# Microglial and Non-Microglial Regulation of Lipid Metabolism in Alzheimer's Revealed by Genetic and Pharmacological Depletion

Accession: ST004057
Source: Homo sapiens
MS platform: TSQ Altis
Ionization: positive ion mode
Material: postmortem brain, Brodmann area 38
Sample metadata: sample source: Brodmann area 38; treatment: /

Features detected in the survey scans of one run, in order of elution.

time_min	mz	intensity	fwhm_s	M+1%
0.89	663.4	4.1e5	24	-
0.89	700.2	3.5e5	8	-
0.89	979.7	3.4e5	271	95
0.89	836.6	3.1e5	251	-
0.89	576.7	2.9e5	8	-
0.90	715.1	5.4e5	6	-
0.90	716.0	4.6e5	260	-
0.90	748.9	3.6e5	11	-
0.90	633.1	3.1e5	21	-
0.92	534.1	3.8e5	9	-
0.92	656.2	3.2e5	19	-
0.94	524.2	7.0e5	4	-
0.94	609.3	5.2e5	309	55
0.94	954.4	3.3e5	254	-
0.95	618.3	6.5e5	248	-
0.95	831.5	3.5e5	263	-
0.95	913.1	2.9e5	253	-
0.97	722.5	6.7e5	264	-
0.97	778.3	5.6e5	250	-
0.97	994.9	3.4e5	275	91
0.97	623.5	3.0e5	265	-
0.97	508.4	3.0e5	5	-
0.99	679.8	4.8e5	253	-
0.99	592.1	3.0e5	5	-
1.00	731.0	3.8e5	252	-
1.00	882.6	3.3e5	268	-
1.00	706.3	3.0e5	249	-
5.02	601.6	3.6e5	244	-
5.02	708.0	3.1e5	248	-
5.04	651.4	1.0e6	274	-
5.04	899.6	7.1e5	244	-
5.04	747.1	4.1e5	244	-
5.04	620.6	3.8e5	257	-
5.04	687.9	3.2e5	254	-
5.04	937.0	3.0e5	288	-
5.04	938.5	2.9e5	323	-
5.05	725.0	4.8e5	263	-
5.05	611.1	4.1e5	277	-
5.05	944.4	3.0e5	247	-
5.06	711.4	6.1e5	281	-
5.08	674.7	5.1e5	257	-
5.08	651.0	4.6e5	255	-
5.08	666.9	4.5e5	256	-
5.08	772.7	4.4e5	6	-
5.08	635.5	3.9e5	271	-
5.08	650.1	3.3e5	17	-
5.08	614.5	2.9e5	289	-
5.08	842.2	2.9e5	3	-
5.09	894.0	3.8e5	264	-
5.09	731.6	3.7e5	269	-
5.09	691.7	3.2e5	5	-
5.09	656.6	3.2e5	258	-
5.09	690.0	3.1e5	3	-
5.09	632.2	2.9e5	16	-
5.10	804.4	4.9e5	250	-
5.10	746.3	4.4e5	260	-
5.10	683.9	3.7e5	6	-
5.10	719.6	3.6e5	256	-
5.12	973.6	3.3e5	279	-
5.12	847.1	3.2e5	8	-
5.12	698.8	3.0e5	263	-
5.13	713.7	4.8e5	17	-
5.13	882.4	4.6e5	8	-
5.13	883.6	4.5e5	276	-
5.13	749.8	4.1e5	275	-
5.14	730.6	5.2e5	7	-
5.14	645.3	3.8e5	6	-
5.14	673.9	3.5e5	9	-
5.14	927.6	3.2e5	8	-
5.14	609.0	3.2e5	254	-
5.14	660.6	3.1e5	8	-
5.16	780.0	7.2e5	3	-
5.16	704.5	5.4e5	262	-
5.16	746.7	4.6e5	13	-
5.16	653.7	3.7e5	6	-
5.16	676.1	3.5e5	261	-
5.16	718.1	3.2e5	8	-
5.16	732.2	3.1e5	6	-
5.17	634.8	4.4e5	20	-
5.17	701.5	3.4e5	272	-
5.17	964.2	2.9e5	12	-
5.18	928.5	4.8e5	10	-
5.18	748.0	4.3e5	11	-
5.18	665.1	4.1e5	7	-
5.18	726.6	3.8e5	264	-
5.18	824.1	3.2e5	14	83
5.18	898.9	3.1e5	268	-
5.18	624.6	3.1e5	12	-
5.18	925.1	3.0e5	33	-
5.20	754.8	7.2e5	6	-
5.20	719.0	4.6e5	6	-
5.20	855.6	4.0e5	22	-
5.20	634.0	3.2e5	15	-
5.20	976.8	2.9e5	19	-
5.21	743.7	7.5e5	6	75
5.21	854.2	4.4e5	6	-
5.21	837.7	3.9e5	37	-
5.21	989.4	3.9e5	18	-
5.21	917.6	3.3e5	36	-
5.21	972.5	3.0e5	299	-
